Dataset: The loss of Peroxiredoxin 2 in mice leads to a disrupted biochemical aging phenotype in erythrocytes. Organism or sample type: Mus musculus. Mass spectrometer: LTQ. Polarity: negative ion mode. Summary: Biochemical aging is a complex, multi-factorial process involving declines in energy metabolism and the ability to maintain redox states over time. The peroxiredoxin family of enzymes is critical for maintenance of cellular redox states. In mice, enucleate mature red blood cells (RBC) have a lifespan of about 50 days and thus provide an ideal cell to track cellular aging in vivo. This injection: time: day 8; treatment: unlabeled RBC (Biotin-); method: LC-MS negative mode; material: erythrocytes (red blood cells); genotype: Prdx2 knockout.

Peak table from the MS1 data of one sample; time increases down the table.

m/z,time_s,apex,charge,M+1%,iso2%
242.2,76,1.8e3,-,-,-
447.1,76,1.4e3,1,42,-
566.1,76,1.3e3,-,-,-
282.4,77,3.4e3,-,-,-
532.8,77,1.1e3,-,-,-
181.1,77,6.6e3,-,-,-
748.2,78,2.0e3,-,-,-
396.7,78,1.8e3,-,-,-
330.7,78,1.1e3,-,-,-
696.4,78,1.1e3,-,-,-
344.1,79,1.0e3,-,-,-
534.1,79,1.0e3,-,-,-
274.2,79,6.6e3,-,-,-
160.2,79,1.9e3,-,-,-
759.9,79,9.7e2,-,-,-
236.1,80,5.1e3,-,-,-
348.1,80,1.0e3,-,-,-
206.3,80,1.5e3,-,-,-
232.1,81,3.0e3,-,-,-
675.1,81,9.6e2,-,-,-
224.1,82,3.0e3,-,-,-
333.5,82,9.7e2,-,-,-
120.4,82,3.2e3,-,-,-
246.9,82,1.1e3,-,-,-
277.9,82,8.4e3,-,-,-
246.1,82,1.5e3,-,-,-
204.1,82,1.3e3,-,-,-
466.0,83,8.5e3,1,14,-
243.1,83,6.5e3,-,-,-
309.2,83,1.3e3,-,-,-
377.0,83,9.3e2,1,32,-
223.0,83,4.4e3,-,-,-
402.4,83,2.8e3,1,22,-
314.3,83,1.2e3,-,-,-
338.8,83,1.0e3,-,-,-
404.9,83,9.4e2,-,-,-
254.3,84,1.0e4,-,-,-
178.3,84,3.6e3,-,-,-
217.0,84,2.5e3,-,-,-
351.2,84,1.6e3,-,-,-
194.1,84,8.2e3,-,-,-
267.0,84,4.3e3,1,24,-
346.1,84,2.8e3,-,-,-
266.4,84,2.3e3,-,-,-
193.1,84,2.3e3,-,-,-
670.1,84,1.5e3,-,-,-
671.1,84,1.3e3,-,-,-
264.1,84,1.2e3,-,-,-
304.9,84,1.0e3,-,-,-
130.2,85,1.2e4,-,-,-
222.2,85,2.1e3,-,-,-
373.0,85,1.6e3,-,-,-
289.1,85,1.5e3,-,-,-
307.2,85,1.3e3,-,-,-
203.4,85,9.3e2,-,-,-
459.1,86,1.2e3,-,-,-
270.1,86,1.5e3,-,-,-
467.2,87,1.4e3,1,27,-
275.0,87,1.2e3,-,-,-
207.1,87,3.6e3,-,-,-
504.2,87,1.1e3,1,30,-
377.0,87,5.9e3,-,-,-
224.1,88,7.7e3,-,-,-
285.4,88,1.5e3,-,-,-
238.1,88,2.5e3,-,-,-
160.3,88,1.8e3,-,-,-
237.2,88,1.3e3,-,-,-
280.5,88,1.1e3,-,-,-
350.1,89,1.9e3,-,-,-
469.1,89,1.9e3,1,40,19
480.1,90,9.7e3,1,23,15
502.2,90,2.3e3,-,-,-
512.3,90,1.2e3,-,-,-
228.0,91,4.2e3,-,-,-
316.6,91,1.9e3,-,-,-
242.2,91,1.2e3,-,-,-
341.0,91,1.2e3,-,-,-
302.2,92,2.3e3,1,32,6
237.1,92,2.1e3,-,-,-
267.0,92,1.9e3,-,-,-
192.1,92,1.6e3,-,-,-
378.2,92,1.5e3,1,35,-
363.1,93,2.4e3,-,-,-
259.1,93,7.5e3,-,-,-
707.1,93,2.8e3,-,-,-
355.0,93,2.4e3,1,28,19
709.1,93,9.9e2,-,-,-
206.2,94,2.0e3,-,-,-
808.1,94,1.5e3,1,66,-
330.5,94,1.1e3,-,-,-
252.6,94,9.7e2,-,-,-
353.2,94,1.2e3,-,-,-
312.6,96,1.0e3,-,-,-
417.0,96,3.6e3,-,-,-
120.3,96,2.8e3,-,-,-
316.9,96,1.4e3,-,-,-
110.3,96,1.3e3,-,-,-
244.3,97,1.8e3,-,-,-
410.0,98,2.1e3,1,28,-
244.8,99,3.1e3,-,-,-
420.2,99,1.8e3,1,32,21
280.2,99,1.0e3,-,-,-
528.9,99,1.5e3,1,46,-
314.5,99,1.0e3,-,-,-
274.4,99,1.0e3,-,-,-
236.2,100,2.0e3,-,-,-
190.1,100,4.7e3,-,-,-
365.2,100,1.1e3,-,-,-
316.4,101,1.5e3,-,-,-
216.3,101,1.5e3,-,-,-
266.2,101,1.1e3,-,-,-
458.2,101,1.1e3,-,-,-
328.6,101,1.1e3,-,-,-
356.8,101,9.3e2,-,-,-
251.1,102,3.5e3,-,-,-
267.1,102,1.5e3,-,-,-
226.1,103,1.2e3,-,-,-
372.7,103,9.9e2,-,-,-
167.1,103,3.0e3,-,-,-
443.0,103,2.6e3,-,-,-
383.2,103,1.5e3,-,-,-
444.0,104,1.4e3,-,-,-
320.6,104,1.2e3,-,-,-
252.3,104,1.3e3,-,-,-
513.1,104,9.3e2,1,55,-
242.3,105,1.4e3,-,-,-
421.0,105,1.4e3,-,-,-
300.7,105,1.3e3,-,-,-
156.2,106,2.0e3,-,-,-
397.2,106,1.9e3,-,-,-
246.8,106,1.4e3,-,-,-
350.5,107,1.0e3,-,-,-
250.2,107,1.2e3,-,-,-
270.3,107,1.1e3,-,-,-
189.1,108,1.0e4,-,-,-
160.2,108,2.0e3,-,-,-
246.0,108,1.5e3,-,-,-
251.3,108,1.5e3,-,-,-
390.3,108,1.4e3,-,-,-
226.4,108,1.2e3,-,-,-
518.9,108,1.4e3,1,48,-
340.0,108,1.0e3,-,-,-
498.0,109,2.4e3,-,-,-
291.9,109,2.0e3,1,34,-
341.3,110,1.8e3,1,28,-
257.2,110,1.3e3,-,-,-
193.1,111,5.2e3,-,-,-
194.2,111,1.9e3,-,-,-
328.4,111,1.6e3,-,-,-
316.5,111,1.5e3,-,-,-
298.4,111,1.1e3,-,-,-
570.3,112,2.5e3,-,-,-
188.2,112,1.9e3,-,-,-
206.1,112,1.1e3,-,-,-
240.1,113,1.3e4,1,23,-
239.1,113,1.8e3,-,-,-
435.1,113,1.8e3,-,-,-
443.2,113,1.2e3,-,-,-
345.0,113,1.3e4,1,21,7
208.1,113,3.8e3,-,-,-
344.3,113,3.5e3,-,-,-
217.1,113,3.3e3,-,-,-
232.1,113,2.4e3,-,-,-
222.2,113,1.9e3,-,-,-
562.2,113,1.9e3,1,33,-
540.5,113,1.3e3,1,26,-
715.4,113,1.2e3,1,44,-
450.9,113,1.1e3,-,-,-
359.1,113,1.1e3,-,-,-
233.1,114,7.6e3,-,-,-
367.3,114,6.1e3,1,16,7
170.3,114,3.8e3,-,-,-
230.0,114,1.8e3,-,-,-
231.1,114,1.6e3,-,-,-
210.1,114,1.5e3,-,-,-
246.9,114,1.5e3,-,-,-
272.1,114,1.5e3,-,-,-
385.2,114,9.6e2,-,-,-
268.1,114,2.0e3,-,-,-
333.5,114,9.3e2,-,-,-
328.3,115,9.3e2,-,-,-
164.1,115,7.1e3,-,-,-
296.4,115,1.3e3,-,-,-
478.8,116,1.4e3,-,-,-
264.1,116,1.1e3,-,-,-
518.9,116,1.4e3,-,-,-
204.2,116,1.1e3,-,-,-
376.1,116,9.4e2,-,-,-
295.2,116,4.1e3,-,-,-
223.1,116,3.6e3,-,-,-
377.2,116,1.5e3,-,-,-
220.2,116,1.3e3,-,-,-
224.0,116,1.0e3,-,-,-
443.1,117,2.9e3,-,-,-
221.1,117,2.0e3,-,-,-
328.6,117,1.3e3,-,-,-
441.2,117,1.0e3,-,-,-
758.1,117,1.0e3,-,-,-
144.3,117,4.1e3,-,-,-
316.5,117,1.5e3,-,-,-
